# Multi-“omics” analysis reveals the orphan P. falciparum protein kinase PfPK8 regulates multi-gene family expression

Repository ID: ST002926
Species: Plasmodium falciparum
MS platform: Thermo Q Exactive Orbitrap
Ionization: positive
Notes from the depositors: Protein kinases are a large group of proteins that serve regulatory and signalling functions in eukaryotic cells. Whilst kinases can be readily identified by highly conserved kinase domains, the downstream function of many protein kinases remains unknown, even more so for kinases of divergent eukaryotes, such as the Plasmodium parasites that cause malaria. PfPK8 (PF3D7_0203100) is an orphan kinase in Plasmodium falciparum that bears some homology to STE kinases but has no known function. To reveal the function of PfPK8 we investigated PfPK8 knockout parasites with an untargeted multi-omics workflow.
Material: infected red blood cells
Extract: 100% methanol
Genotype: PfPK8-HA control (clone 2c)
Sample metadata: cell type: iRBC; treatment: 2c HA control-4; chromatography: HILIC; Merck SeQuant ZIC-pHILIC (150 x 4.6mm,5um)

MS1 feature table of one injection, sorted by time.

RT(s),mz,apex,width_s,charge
614,517.158,1.7e5,7,-
614,726.289,1.5e5,7,-
615,1084.441,3.5e5,8,-
615,599.401,3.1e5,10,-
615,130.966,1.9e5,18,-
615,478.135,1.4e5,6,-
616,214.090,5.7e5,29,-
616,131.118,1.7e5,12,-
617,224.128,4.4e5,7,-
617,964.894,4.1e5,7,-
617,409.211,3.1e5,6,-
617,232.154,1.6e5,6,-
620,1112.470,3.7e5,6,1
620,339.252,2.1e5,9,-
622,148.060,5.6e5,7,-
622,845.342,5.5e5,7,-
622,216.159,3.8e5,6,-
622,113.107,3.1e5,19,-
622,299.221,4.6e5,9,-
623,964.391,7.8e5,9,-
623,88.075,6.0e5,11,-
624,478.280,6.6e5,11,-
624,1033.101,5.6e5,13,1
625,477.092,7.4e5,16,-
625,1271.532,5.5e5,13,-
625,285.120,2.7e5,11,-
626,1112.135,7.3e5,6,-
626,240.077,4.8e5,12,-
626,279.159,4.7e5,10,-
626,836.350,4.5e5,20,-
627,476.936,2.5e5,16,-
628,1193.498,7.5e5,3,-
628,419.214,3.5e5,9,-
628,112.050,3.5e5,7,-
630,105.933,3.0e5,15,-
631,1074.447,5.8e5,7,-
631,1112.467,5.3e5,11,3
632,171.149,1.0e6,73,-
632,234.133,2.9e5,8,-
633,119.300,9.1e5,20,-
